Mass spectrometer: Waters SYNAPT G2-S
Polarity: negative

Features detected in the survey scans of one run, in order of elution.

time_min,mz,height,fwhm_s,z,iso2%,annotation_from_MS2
6.02,385.186,1.6e4,25,-,-,
6.02,245.139,1.5e4,12,-,-,
6.02,531.280,3.0e3,17,-,-,
6.02,336.149,2.1e3,17,-,-,
6.08,541.264,3.0e5,13,1,6,
6.08,445.207,2.9e4,17,1,-,
6.08,345.155,2.5e4,28,-,-,
6.08,609.251,2.0e4,17,1,9,
6.08,448.160,8.9e3,24,-,-,
6.08,183.103,7.9e3,24,-,-,
6.08,281.102,7.4e3,20,-,-,
6.08,511.253,6.2e3,20,-,-,
6.08,407.191,5.5e3,20,-,-,
6.08,269.176,4.6e3,20,-,-,
6.08,274.111,4.1e3,33,-,-,
6.08,443.190,3.6e3,20,1,-,
6.08,677.238,3.2e3,20,-,-,
6.08,413.142,2.7e3,28,-,-,
6.08,470.143,2.5e3,20,-,-,
6.08,477.212,2.4e3,37,-,-,
6.08,329.104,1.7e3,20,-,-,
6.08,419.227,1.6e3,37,-,-,
6.16,411.202,1.0e5,15,1,-,
6.16,431.227,4.5e4,15,1,-,
6.16,426.195,2.5e4,20,-,-,
6.16,503.191,1.5e4,15,-,-,
6.16,453.174,1.4e4,15,-,-,
6.16,439.160,8.9e3,12,-,-,
6.16,479.188,8.6e3,12,-,-,
6.16,499.215,4.2e3,29,-,-,
6.16,523.253,3.4e3,20,-,-,
6.16,428.199,2.4e3,20,-,-,
6.16,403.159,2.1e3,28,-,-,
6.22,201.113,5.8e4,12,1,-,C10H17O4-
6.22,383.153,4.8e4,12,-,-,
6.22,431.191,1.8e4,17,1,-,
6.22,223.096,1.7e4,17,-,-,
6.22,537.233,1.3e4,20,-,-,
6.22,429.212,1.1e4,32,1,-,
6.22,477.233,1.0e4,20,1,-,
6.22,385.168,8.0e3,17,-,-,
6.22,363.165,6.5e3,33,-,-,
6.22,377.181,5.7e3,17,-,-,
6.22,387.201,4.6e3,12,-,-,
6.22,385.150,4.2e3,17,1,-,
6.22,399.164,1.6e3,17,-,-,
6.28,462.176,1.0e5,20,1,-,
6.28,357.100,6.1e4,29,-,-,
6.28,505.264,9.1e3,20,-,-,
6.28,271.121,6.2e3,20,-,-,
6.28,253.144,6.0e3,12,-,-,
6.28,361.150,4.8e3,15,-,-,
6.28,267.123,4.7e3,32,-,-,
6.28,427.160,4.1e3,12,-,-,
6.28,459.152,4.1e3,29,-,-,
6.28,447.222,3.7e3,29,1,-,
6.28,476.154,3.0e3,20,-,-,
6.28,548.306,2.9e3,15,1,-,
6.28,362.161,1.8e3,37,-,-,
6.36,541.263,2.5e5,17,-,-,
6.36,433.207,7.1e4,13,1,-,
6.36,525.268,3.7e4,17,1,-,
6.36,213.113,3.4e4,13,-,-,
6.36,273.170,2.3e4,17,-,-,
6.36,455.188,1.0e4,20,1,-,
6.36,246.074,9.6e3,29,2,-,
6.36,235.095,7.4e3,25,-,-,
6.36,425.180,6.0e3,32,1,-,
6.36,483.258,5.7e3,22,-,-,
6.36,412.142,4.5e3,25,-,-,
6.36,593.257,2.9e3,33,-,-,
6.36,475.216,2.7e3,37,1,-,
6.36,350.162,1.9e3,29,-,-,
6.42,352.085,6.6e5,12,1,-,
6.42,272.129,3.2e5,12,1,-,C16H18NO3-
6.42,539.248,2.3e5,20,1,-,
6.42,387.165,4.8e4,17,1,-,
6.42,479.227,4.5e4,12,1,-,
6.42,276.160,2.6e4,41,-,-,
6.42,453.174,1.7e4,12,1,-,
6.42,690.312,4.9e3,20,-,-,
6.42,346.168,4.5e3,17,-,-,
6.42,415.232,3.0e3,17,-,-,
6.42,455.153,2.9e3,20,-,-,
6.42,257.139,2.9e3,22,-,-,
6.42,547.214,2.8e3,25,-,-,
6.42,295.166,2.3e3,25,-,-,
6.42,503.248,1.8e3,32,-,-,
6.42,297.170,1.7e3,45,-,-,
6.42,535.310,1.7e3,29,-,-,
6.50,341.123,7.2e4,17,1,-,
6.50,481.242,6.5e4,25,1,-,
6.50,437.053,2.3e4,20,-,-,
6.50,165.092,2.0e4,17,-,-,
6.50,409.110,1.5e4,17,-,-,
6.50,183.102,1.2e4,20,-,-,
6.50,269.139,1.0e4,17,-,-,
6.50,193.089,1.0e4,25,-,-,
6.50,193.035,8.1e3,37,-,-,
6.50,549.230,5.0e3,29,-,-,
6.50,291.122,3.0e3,25,-,-,
6.50,377.217,2.7e3,25,-,-,
6.50,515.284,2.7e3,37,-,-,
6.50,370.131,2.0e3,24,-,-,
6.56,343.139,1.4e5,17,1,-,
6.56,385.168,3.8e4,17,-,-,
6.56,175.024,3.5e4,20,1,-,
6.56,113.024,2.7e4,20,1,-,
6.56,411.125,1.9e4,17,1,-,
6.56,474.175,8.5e3,25,1,-,
6.56,477.211,7.4e3,20,-,-,
6.56,373.148,4.4e3,37,-,-,
6.56,417.175,2.7e3,13,-,-,
6.56,439.159,2.7e3,17,-,-,
6.56,463.253,2.6e3,17,-,-,
6.56,370.168,2.4e3,24,-,-,
6.56,162.023,2.0e3,41,-,-,
6.56,131.035,2.0e3,17,-,-,
6.56,103.004,1.7e3,29,-,-,
6.64,411.200,9.6e4,15,1,13,
6.64,327.143,7.7e4,12,-,-,
6.64,389.180,5.4e4,15,1,-,
6.64,442.187,3.1e4,32,1,-,
6.64,523.252,2.4e4,20,-,-,
6.64,369.172,2.3e4,15,-,-,
6.64,167.107,2.2e4,20,-,-,
6.64,231.050,2.1e4,15,-,-,
6.64,464.299,1.6e4,20,-,-,
6.64,366.100,1.0e4,32,1,-,
6.64,505.262,7.7e3,20,-,-,
6.64,267.123,6.7e3,29,-,-,
6.64,413.179,6.0e3,29,-,-,
6.64,479.189,5.5e3,20,-,-,
6.64,403.195,2.1e3,37,-,-,
6.64,524.216,2.0e3,15,-,-,
6.64,443.060,2.0e3,25,-,-,
6.70,300.126,1.5e4,17,-,-,
6.70,270.112,9.8e3,24,-,-,
6.70,215.128,8.6e3,12,-,-,
6.70,507.220,7.1e3,17,1,-,
6.70,181.123,7.0e3,17,-,-,
6.70,367.210,6.6e3,29,-,-,
6.70,314.141,6.0e3,25,-,-,
6.70,643.366,5.8e3,20,-,-,
6.70,331.138,5.0e3,20,-,-,
6.70,247.094,3.1e3,25,-,-,
6.70,488.191,2.8e3,29,-,-,
6.70,405.211,2.5e3,25,-,-,
6.70,237.111,2.3e3,24,-,-,
6.70,379.209,2.0e3,17,-,-,
6.70,409.185,1.9e3,62,-,-,
6.76,329.159,9.6e4,15,1,-,
6.76,305.159,4.6e4,20,-,-,
6.76,427.195,2.7e4,15,1,-,
6.76,415.195,2.6e4,15,1,-,
6.76,319.138,1.8e4,20,-,-,
6.76,527.247,1.5e4,15,-,-,
6.76,397.146,6.6e3,12,-,-,
6.76,249.111,5.6e3,29,-,-,
6.76,527.282,4.8e3,20,-,-,
6.76,437.177,4.5e3,20,-,-,
6.76,391.231,4.2e3,20,1,-,
6.76,532.309,4.1e3,24,-,-,
6.76,495.182,3.0e3,20,-,-,
6.76,251.165,1.9e3,25,-,-,
6.84,435.221,5.7e4,20,-,-,
6.84,225.112,2.8e4,17,-,-,
6.84,271.154,1.8e4,17,-,-,
6.84,441.174,1.1e4,20,-,-,
6.84,511.251,1.0e4,24,1,-,
6.84,457.204,9.0e3,17,-,-,
6.84,227.128,8.8e3,17,-,-,
6.84,293.136,5.4e3,17,-,-,
6.84,459.221,5.3e3,29,1,-,
6.84,349.200,3.2e3,20,1,-,
6.84,267.159,1.9e3,24,-,-,
6.84,519.315,1.9e3,20,-,-,
6.90,509.272,1.7e4,17,-,-,
6.90,565.299,1.2e4,17,-,-,
6.90,298.144,1.0e4,20,-,-,
6.90,302.142,6.5e3,12,-,-,
6.90,467.262,2.9e3,29,-,-,
6.90,507.258,2.7e3,25,-,-,
6.90,462.283,2.7e3,17,1,25,
6.90,497.199,1.8e3,17,-,-,
6.90,399.161,1.7e3,17,-,-,
6.98,367.157,9.3e4,13,1,-,
6.98,567.315,3.2e4,17,1,-,
6.98,461.237,2.3e4,17,1,68,
6.98,497.273,1.0e4,17,1,-,
6.98,511.216,6.8e3,12,-,-,
6.98,377.181,6.4e3,29,-,-,
6.98,317.159,6.2e3,24,-,-,
6.98,495.221,5.3e3,17,-,-,
6.98,641.350,5.3e3,29,-,-,
6.98,483.220,3.8e3,22,1,-,
6.98,331.176,3.2e3,33,-,-,C16H27O7-
6.98,430.178,3.1e3,24,-,-,
6.98,441.211,2.6e3,33,1,-,
6.98,405.248,2.4e3,20,-,-,
6.98,431.226,2.0e3,37,-,-,
7.04,229.144,3.3e4,12,-,-,
7.04,528.261,2.1e4,20,1,10,C26H42NO8S-
7.04,627.372,2.1e4,17,1,-,
7.04,469.225,2.0e4,17,-,-,
7.04,251.127,8.2e3,17,-,-,
7.04,391.195,7.4e3,54,-,-,
7.04,624.336,6.2e3,20,-,-,
7.04,513.267,4.5e3,17,-,-,
7.04,550.243,4.3e3,20,-,-,
7.04,448.305,3.7e3,15,-,-,
7.04,509.237,3.5e3,20,1,-,
7.12,417.211,1.1e5,15,1,-,
7.12,345.154,4.0e4,15,1,-,
7.12,439.193,1.3e4,15,1,-,
7.12,287.611,1.0e4,20,2,-,
7.12,267.123,9.5e3,15,-,-,
7.12,413.141,9.1e3,24,-,-,
7.12,281.621,4.9e3,32,2,-,
7.12,487.252,4.8e3,20,1,-,
7.12,410.198,4.1e3,20,-,-,
7.12,625.357,4.0e3,25,-,-,
7.12,241.144,3.4e3,15,-,-,
7.12,195.138,2.3e3,15,-,-,
7.12,311.167,1.8e3,49,-,-,
7.18,465.247,4.8e5,12,1,-,
7.18,378.100,6.6e4,17,1,-,
7.18,533.235,3.6e4,12,1,-,
7.18,413.216,3.2e4,17,1,-,
7.18,280.621,3.0e4,37,2,-,
7.18,298.144,2.0e4,17,-,-,
7.18,455.226,1.5e4,17,-,-,
7.18,369.154,1.2e4,25,-,-,
7.18,389.180,1.1e4,12,-,-,
7.18,238.077,1.0e4,28,2,-,
7.18,601.221,5.7e3,24,-,-,
7.18,539.247,3.0e3,25,-,-,
7.18,477.208,2.6e3,20,-,-,
7.18,425.179,2.2e3,25,-,-,
7.18,584.231,1.9e3,37,1,-,
7.18,239.076,1.8e3,25,-,-,
7.24,369.173,6.4e5,15,-,-,
7.24,509.273,3.0e4,25,-,-,
7.24,471.240,2.8e4,29,1,11,
7.24,304.158,5.2e3,15,-,-,
7.24,607.345,4.8e3,15,1,-,
7.24,245.066,4.3e3,28,2,-,
7.24,301.165,2.8e3,24,-,-,
7.24,655.403,1.9e3,12,-,-,
7.32,511.252,1.3e4,20,-,-,
7.32,443.226,6.4e3,17,1,-,
7.32,381.154,5.1e3,25,-,-,
7.32,243.160,3.0e3,21,-,-,
7.37,446.289,8.7e3,24,-,-,
7.37,499.289,6.6e3,17,-,-,
7.37,467.263,4.7e3,17,-,-,
7.37,183.102,4.6e3,17,-,-,
7.37,493.242,2.6e3,23,-,-,
7.37,491.226,2.1e3,25,-,-,
7.45,489.268,3.8e4,21,1,-,
7.45,224.062,1.8e4,33,2,-,
7.45,419.227,9.0e3,17,-,-,
7.45,567.315,7.4e3,21,-,-,
7.45,328.157,4.8e3,12,-,-,
7.45,359.170,3.8e3,12,-,-,
7.45,481.243,2.5e3,21,-,-,
7.45,445.242,2.5e3,32,1,-,
7.45,255.159,2.0e3,21,-,-,
7.51,395.206,4.1e4,12,1,-,
7.51,453.211,9.7e3,20,-,-,
7.51,463.193,4.7e3,16,1,-,
7.51,471.258,3.8e3,23,1,-,
7.51,461.274,3.6e3,16,1,-,
7.51,293.175,2.2e3,28,-,-,
7.51,351.162,1.6e3,37,1,-,
7.59,512.267,4.8e4,20,1,9,
7.59,491.284,1.1e4,15,-,-,
7.59,534.249,6.8e3,23,1,-,
7.59,421.225,3.6e3,25,1,-,
7.65,361.223,4.0e3,20,1,-,
7.65,277.144,2.6e3,16,-,-,
7.65,381.227,2.1e3,20,-,-,
7.71,397.222,1.4e4,28,-,-,
7.71,465.211,1.8e3,15,-,-,
7.79,223.134,1.4e4,28,-,-,
7.84,279.614,4.4e3,36,2,-,
7.92,398.226,2.7e3,20,-,-,
7.98,325.183,2.0e4,31,1,3,C18H29O3S-
7.98,293.178,7.2e3,20,1,-,C14H29O4S-
7.98,411.202,5.9e3,20,-,-,
8.06,288.619,2.1e4,44,2,-,
8.17,447.238,5.9e3,23,-,-,
8.25,455.246,8.5e3,13,-,-,
8.39,449.253,2.8e4,21,-,-,
8.39,315.253,2.3e3,16,-,-,
8.52,265.147,2.4e3,89,1,-,
8.52,573.179,2.1e3,20,-,-,
9.24,299.258,1.2e4,13,1,-,
9.32,411.126,2.7e3,25,-,-,
9.32,297.243,1.7e3,20,-,-,
9.58,116.929,1.6e4,168,-,-,
9.58,339.199,9.3e3,48,1,5,
9.58,117.929,2.3e3,76,-,-,
9.58,194.905,1.9e3,117,1,-,
9.65,327.126,2.0e4,20,-,-,
9.79,238.835,1.7e3,71,-,-,
9.93,342.872,1.7e3,61,-,-,
9.99,134.895,3.1e3,256,-,-,
9.99,274.885,2.0e3,80,1,-,
10.05,200.858,2.0e3,84,-,-,
10.18,355.157,6.8e4,12,1,-,
10.32,144.923,4.2e3,124,1,-,
10.40,265.147,1.3e4,31,1,7,
10.45,100.934,6.0e3,152,-,-,
10.51,297.152,5.8e3,48,1,7,C16H25O3S-
10.78,383.187,1.3e4,12,-,-,
13.19,311.168,3.3e4,32,1,4,
13.19,309.173,2.3e3,20,1,-,
13.19,379.155,2.1e3,32,1,-,
13.25,264.933,4.8e3,20,1,8,
13.25,788.763,3.1e3,17,1,38,
13.25,568.829,2.9e3,17,1,27,
13.25,348.894,2.2e3,56,-,-,
13.25,652.790,1.8e3,24,1,-,
13.25,500.842,1.8e3,45,1,37,
13.31,248.960,3.7e4,25,-,-,
13.31,112.986,2.8e4,24,-,-,
13.31,180.973,1.2e4,28,-,-,
13.31,552.855,5.3e3,17,-,-,
13.31,484.868,4.8e3,17,-,-,
13.31,416.881,3.6e3,17,-,-,
13.31,704.802,3.6e3,17,1,-,
13.31,636.815,3.3e3,17,1,26,
13.31,720.777,2.4e3,17,-,-,
13.31,238.931,2.3e3,201,-,-,
13.31,374.905,1.8e3,20,-,-,
13.39,306.918,2.5e3,24,-,-,
13.45,102.933,1.9e3,20,-,-,
13.53,288.619,1.2e4,13,2,-,
13.53,280.621,4.0e3,16,2,-,
13.53,289.618,2.0e3,13,-,-,
13.58,116.928,2.5e4,13,-,-,
13.58,224.061,3.9e3,20,-,-,
13.58,125.873,3.0e3,25,-,-,
13.58,117.929,2.9e3,21,-,-,
13.58,238.077,2.5e3,20,2,-,
13.58,279.613,2.0e3,16,-,-,
13.72,145.931,1.8e4,33,-,-,
13.72,235.925,8.8e3,33,1,3,
13.72,195.913,3.9e3,48,1,-,
13.72,262.858,2.7e3,31,-,-,
13.72,307.855,1.8e3,23,1,16,
13.78,352.852,7.7e3,28,1,3,
13.78,101.941,5.8e3,36,-,-,
13.78,420.839,3.7e3,28,1,-,
13.78,356.829,2.6e3,33,1,-,
13.86,424.815,2.0e3,28,-,-,
